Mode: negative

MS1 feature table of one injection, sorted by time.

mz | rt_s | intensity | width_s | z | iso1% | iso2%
1136.858 | 1053 | 4.1e1 | 4 | - | - | -
1283.917 | 1053 | 3.9e1 | 3 | - | - | -
1117.830 | 1053 | 3.7e1 | 8 | - | - | -
1148.871 | 1053 | 3.6e1 | 2 | - | - | -
711.513 | 1053 | 3.4e1 | 6 | - | - | -
963.761 | 1053 | 2.8e1 | 7 | - | - | -
1141.834 | 1053 | 2.5e1 | 3 | 1 | 104 | -
1002.810 | 1053 | 1.2e1 | 6 | - | - | -
1294.904 | 1053 | 1.2e1 | 3 | - | - | -
759.611 | 1053 | 3.6e1 | 8 | - | - | -
1340.020 | 1053 | 2.4e1 | 6 | - | - | -
917.662 | 1054 | 3.9e1 | 5 | - | - | -
1239.901 | 1054 | 3.0e1 | 6 | - | - | -
1062.774 | 1054 | 2.9e1 | 3 | - | - | -
931.666 | 1054 | 2.5e1 | 4 | - | - | -
926.235 | 1054 | 2.0e1 | 5 | - | - | -
1124.820 | 1054 | 1.4e1 | 6 | - | - | -
1132.842 | 1054 | 3.0e1 | 6 | - | - | -
144.926 | 1054 | 2.8e1 | 3 | - | - | -
1199.913 | 1054 | 2.0e1 | 6 | - | - | -
1064.750 | 1055 | 2.3e1 | 3 | - | - | -
1020.803 | 1055 | 2.2e1 | 3 | - | - | -
1073.810 | 1055 | 1.3e1 | 3 | - | - | -
125.903 | 1055 | 5.8e1 | 9 | - | - | -
1104.829 | 1055 | 4.3e1 | 5 | - | - | -
216.834 | 1055 | 3.9e1 | 5 | - | - | -
1143.848 | 1055 | 3.7e1 | 3 | - | - | -
437.346 | 1055 | 3.1e1 | 6 | - | - | -
1267.919 | 1055 | 1.9e1 | 4 | - | - | -
1000.810 | 1055 | 1.7e1 | 3 | - | - | -
294.803 | 1056 | 4.2e1 | 5 | - | - | -
130.935 | 1056 | 4.2e1 | 5 | - | - | -
1061.772 | 1056 | 2.8e1 | 5 | - | - | -
132.930 | 1056 | 2.7e1 | 7 | - | - | -
1157.840 | 1056 | 2.6e1 | 4 | - | - | -
325.178 | 1056 | 2.1e1 | 5 | - | - | -
130.932 | 1056 | 5.0e1 | 4 | - | - | -
221.860 | 1056 | 3.4e1 | 4 | - | - | -
207.867 | 1056 | 3.2e1 | 6 | - | - | -
221.804 | 1056 | 3.1e1 | 6 | - | - | -
